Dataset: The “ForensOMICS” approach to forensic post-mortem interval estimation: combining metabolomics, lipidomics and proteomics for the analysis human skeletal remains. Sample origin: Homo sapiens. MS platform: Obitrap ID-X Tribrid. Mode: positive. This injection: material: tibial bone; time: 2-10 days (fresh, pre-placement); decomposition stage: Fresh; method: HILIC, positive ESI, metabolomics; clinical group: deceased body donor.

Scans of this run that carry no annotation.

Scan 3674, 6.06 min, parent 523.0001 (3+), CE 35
132.072; 0.13,
133.085; 1.00,
134.171; 0.14,
173.457; 0.92,
173.466; 0.48,
177.111; 0.69,
186.966; 0.16,
190.859; 0.16,
194.029; 0.16,
199.125; 0.23,
221.138; 0.47,
247.959; 0.17,
288.392; 0.17,
415.177; 0.17,
422.542; 0.18,
715.084; 0.18,
780.534; 0.21,
803.226; 0.18

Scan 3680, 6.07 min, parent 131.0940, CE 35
58.065; 0.01,
60.055; 0.06,
61.052; 0.01,
61.059; 0.02,
70.065; 0.45,
71.068; 1.00,
72.052; 0.09,
86.060; 0.04,
113.083; 0.01,
113.090; 0.06,
131.094; 0.01

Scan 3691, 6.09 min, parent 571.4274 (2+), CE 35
107.634; 0.06,
112.825; 0.06,
129.565; 0.08,
133.085; 0.50,
134.089; 0.09,
173.463; 1.00,
177.111; 0.22,
189.180; 0.08,
205.112; 0.08,
207.684; 0.08,
221.720; 0.08,
251.169; 0.08,
255.484; 0.09,
257.674; 0.08,
258.933; 0.09,
269.284; 0.10,
315.153; 0.09,
325.905; 0.10,
984.106; 0.11

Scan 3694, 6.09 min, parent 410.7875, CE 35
92.119; 0.92,
183.827; 0.87,
338.803; 1.00,
358.438; 0.89

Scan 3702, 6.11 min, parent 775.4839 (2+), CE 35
133.085; 1.00,
144.275; 0.19,
151.069; 0.20,
159.989; 0.21,
173.462; 0.77,
177.111; 0.29,
221.138; 0.40,
234.771; 0.24,
247.083; 0.25,
251.475; 0.30,
274.996; 0.23,
335.988; 0.24,
451.647; 0.26,
632.406; 0.30,
737.378; 0.26,
761.877; 0.28,
835.547; 0.29,
968.733; 0.26,
1492.990; 0.34

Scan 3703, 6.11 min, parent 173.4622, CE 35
56.700; 0.89,
65.277; 0.88,
74.687; 0.97,
85.820; 0.85,
86.625; 1.00,
118.377; 0.89,
128.341; 0.91,
144.243; 0.99

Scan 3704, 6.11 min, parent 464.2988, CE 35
79.976; 0.30,
89.059; 1.00,
99.115; 0.35,
133.085; 0.92,
177.111; 0.36,
195.122; 0.35,
282.765; 0.31,
361.403; 0.34,
447.403; 0.67

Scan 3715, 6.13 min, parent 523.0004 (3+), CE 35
133.085; 1.00,
148.867; 0.16,
167.525; 0.14,
173.457; 0.89,
173.467; 0.54,
177.111; 0.73,
199.124; 0.34,
204.383; 0.14,
211.680; 0.18,
221.137; 0.34,
330.844; 0.19,
333.155; 0.20,
348.581; 0.18,
368.948; 0.17,
484.350; 0.17

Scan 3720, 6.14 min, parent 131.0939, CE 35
60.055; 0.05,
61.052; 0.02,
70.065; 0.44,
71.068; 1.00,
72.052; 0.11,
86.060; 0.03,
113.084; 0.01,
113.090; 0.06,
131.094; 0.01

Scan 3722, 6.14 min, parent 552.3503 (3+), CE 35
146.093; 0.22,
147.329; 0.22,
147.337; 0.23,
147.347; 0.37,
147.356; 0.39,
147.365; 0.41,
147.374; 0.19,
149.461; 0.17,
173.461; 0.41,
177.111; 0.73,
179.289; 0.22,
182.217; 0.18,
194.103; 0.19,
221.137; 0.57,
283.174; 0.23,
287.176; 0.23,
481.577; 0.20,
535.456; 1.00,
567.664; 0.27,
674.860; 0.21,
1094.354; 0.26

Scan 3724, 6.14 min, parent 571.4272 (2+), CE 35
123.281; 0.13,
133.085; 0.56,
134.089; 0.14,
136.137; 0.14,
144.412; 0.12,
146.297; 0.15,
152.109; 0.13,
158.856; 0.13,
165.629; 0.14,
173.454; 0.21,
173.464; 1.00,
177.111; 0.21,
190.393; 0.16,
199.125; 0.19,
224.974; 0.14,
259.405; 0.16,
305.560; 0.17,
370.032; 0.19,
425.548; 0.17,
543.809; 0.17,
699.335; 0.19,
953.201; 0.20

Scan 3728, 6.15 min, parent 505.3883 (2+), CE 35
102.067; 0.16,
133.085; 1.00,
147.340; 0.27,
147.350; 0.23,
147.359; 0.31,
147.369; 0.27,
147.379; 0.20,
163.304; 0.15,
173.460; 0.32,
177.111; 0.51,
199.193; 0.15,
222.171; 0.16,
236.104; 0.19,
268.788; 0.17,
362.223; 0.25,
435.084; 0.21,
447.987; 0.21,
485.041; 0.23,
503.303; 0.23,
516.148; 0.21,
558.029; 0.17,
939.715; 0.20

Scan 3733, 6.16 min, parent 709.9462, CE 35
87.044; 0.27,
89.060; 1.00,
98.073; 0.06,
130.104; 0.07,
131.880; 0.07,
133.086; 0.64,
133.885; 0.08,
155.086; 0.06,
177.112; 0.16,
221.139; 0.08,
326.822; 0.09,
355.845; 0.08,
428.875; 0.06

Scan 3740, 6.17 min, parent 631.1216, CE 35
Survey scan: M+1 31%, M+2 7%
89.059; 0.02,
151.829; 0.01,
175.022; 1.00,
216.048; 0.02,
309.321; 0.02,
327.055; 0.04,
561.701; 0.02,
569.593; 0.01,
587.927; 0.01

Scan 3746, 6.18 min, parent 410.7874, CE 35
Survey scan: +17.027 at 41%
65.173; 0.46,
66.644; 0.40,
147.342; 0.64,
147.353; 0.94,
147.364; 0.77,
147.372; 0.88,
147.380; 0.79,
159.689; 0.48,
167.664; 0.52,
173.459; 1.00,
174.761; 0.51,
221.482; 0.48,
312.955; 0.46,
338.802; 0.97,
376.920; 0.51

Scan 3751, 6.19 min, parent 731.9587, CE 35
87.044; 0.21,
89.060; 1.00,
104.056; 0.10,
110.133; 0.11,
133.086; 0.68,
177.112; 0.34,
178.818; 0.09,
178.893; 0.11,
379.831; 0.12,
383.882; 0.11,
399.964; 0.12,
589.112; 0.11,
706.443; 0.12

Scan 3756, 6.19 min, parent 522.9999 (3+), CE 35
133.085; 1.00,
163.089; 0.11,
173.456; 0.67,
173.466; 0.50,
177.111; 0.53,
193.988; 0.10,
221.137; 0.30,
243.150; 0.18,
251.664; 0.15,
317.548; 0.13,
352.953; 0.13,
354.018; 0.15,
635.385; 0.17,
649.379; 0.15,
728.063; 0.14,
1185.526; 0.14,
1477.419; 0.21

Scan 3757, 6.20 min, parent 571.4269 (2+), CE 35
133.085; 0.68,
154.649; 0.11,
160.531; 0.09,
160.679; 0.10,
173.459; 1.00,
177.111; 0.29,
190.941; 0.10,
195.632; 0.10,
201.340; 0.11,
201.583; 0.10,
221.138; 0.28,
251.663; 0.11,
261.432; 0.12,
289.035; 0.10,
308.360; 0.12,
327.106; 0.11,
358.865; 0.13,
428.762; 0.17,
785.805; 0.13,
808.915; 0.12,
905.682; 0.15

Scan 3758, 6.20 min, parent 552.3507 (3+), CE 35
147.332; 0.29,
147.340; 0.42,
147.349; 0.48,
147.358; 0.44,
147.367; 0.40,
147.384; 0.33,
155.098; 0.30,
173.461; 0.59,
177.111; 1.00,
199.124; 0.48,
221.137; 0.56,
227.785; 0.29,
251.664; 0.41,
283.174; 0.36,
309.189; 0.36,
498.102; 0.31,
535.456; 0.98,
562.924; 0.30,
582.722; 0.31,
648.603; 0.34,
666.599; 0.33,
1638.295; 0.35

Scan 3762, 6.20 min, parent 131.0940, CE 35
58.065; 0.01,
60.055; 0.05,
61.059; 0.01,
70.065; 0.44,
71.068; 1.00,
72.052; 0.09,
86.060; 0.04,
89.115; 0.01,
113.084; 0.01,
113.090; 0.07,
131.094; 0.02

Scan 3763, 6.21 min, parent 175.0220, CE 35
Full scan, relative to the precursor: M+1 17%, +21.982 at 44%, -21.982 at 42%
60.461; 0.09,
62.455; 0.09,
75.999; 0.08,
81.150; 0.08,
81.446; 0.08,
92.903; 0.10,
93.699; 0.07,
94.833; 0.08,
141.328; 0.09,
153.206; 0.08,
173.462; 1.00

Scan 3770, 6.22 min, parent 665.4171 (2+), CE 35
120.774; 0.07,
133.085; 1.00,
147.328; 0.07,
147.339; 0.12,
147.348; 0.14,
147.358; 0.20,
147.368; 0.14,
147.377; 0.13,
147.387; 0.09,
173.462; 0.26,
174.157; 0.09,
175.095; 0.09,
175.822; 0.09,
177.111; 0.45,
183.505; 0.10,
199.124; 0.14,
221.137; 0.44,
229.651; 0.13,
243.151; 0.15,
250.812; 0.10,
289.663; 0.12,
290.513; 0.10

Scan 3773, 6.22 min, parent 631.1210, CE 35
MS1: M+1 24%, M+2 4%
89.059; 0.02,
96.913; 0.01,
102.902; 0.01,
165.143; 0.01,
175.022; 1.00,
216.049; 0.02,
230.247; 0.01,
239.794; 0.01,
268.112; 0.01,
327.055; 0.05,
345.967; 0.01,
358.221; 0.01,
583.774; 0.01

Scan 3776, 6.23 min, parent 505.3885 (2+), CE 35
133.085; 1.00,
147.343; 0.20,
147.351; 0.35,
147.361; 0.31,
147.372; 0.26,
147.380; 0.23,
173.461; 0.36,
177.111; 0.67,
195.260; 0.21,
205.338; 0.17,
221.137; 0.46,
262.377; 0.18,
268.359; 0.20,
314.992; 0.21,
335.006; 0.20,
341.341; 0.19,
362.221; 0.35,
383.062; 0.20,
486.355; 0.17,
681.412; 0.20,
804.780; 0.18,
976.345; 0.21

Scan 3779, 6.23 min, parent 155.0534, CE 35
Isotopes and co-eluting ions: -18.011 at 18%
60.923; 0.46,
65.932; 0.49,
68.923; 0.42,
73.076; 0.82,
80.027; 0.45,
91.990; 0.50,
104.006; 0.48,
155.053; 1.00

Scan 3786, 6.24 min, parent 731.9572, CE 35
87.044; 0.23,
89.060; 1.00,
133.086; 0.61,
177.113; 0.31,
209.955; 0.09,
215.805; 0.08,
221.138; 0.11,
222.036; 0.10,
236.764; 0.09,
266.054; 0.08,
273.901; 0.09,
307.979; 0.10,
387.258; 0.09,
423.753; 0.09,
613.071; 0.10

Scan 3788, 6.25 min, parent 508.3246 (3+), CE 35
133.085; 1.00,
147.339; 0.13,
147.348; 0.19,
147.358; 0.22,
147.367; 0.21,
147.376; 0.19,
173.459; 0.22,
173.465; 0.17,
177.111; 0.76,
192.979; 0.14,
194.806; 0.14,
195.244; 0.13,
216.692; 0.14,
221.138; 0.31,
239.148; 0.24,
243.151; 0.18,
361.794; 0.15,
491.428; 0.44,
623.628; 0.15,
709.443; 0.15,
988.182; 0.15,
1471.031; 0.16

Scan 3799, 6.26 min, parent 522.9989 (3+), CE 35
133.085; 1.00,
147.347; 0.19,
147.355; 0.24,
147.364; 0.22,
147.374; 0.13,
147.382; 0.09,
147.391; 0.10,
147.491; 0.08,
148.272; 0.10,
155.098; 0.14,
163.531; 0.10,
173.462; 0.19,
173.486; 0.11,
177.111; 0.45,
213.162; 0.09,
221.138; 0.24,
265.163; 0.12,
584.277; 0.12,
647.541; 0.12,
730.114; 0.12,
893.849; 0.11,
1356.587; 0.13

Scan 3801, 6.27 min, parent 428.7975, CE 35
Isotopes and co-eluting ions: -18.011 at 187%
67.669; 0.44,
73.177; 0.44,
81.525; 0.43,
84.487; 0.40,
90.764; 0.37,
109.191; 0.36,
121.558; 0.40,
126.055; 0.38,
160.102; 0.39,
173.460; 1.00,
254.112; 0.50,
388.648; 0.48

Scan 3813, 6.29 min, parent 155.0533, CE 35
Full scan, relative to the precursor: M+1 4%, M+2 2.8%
54.989; 0.33,
92.114; 0.36,
109.092; 0.37,
155.053; 1.00
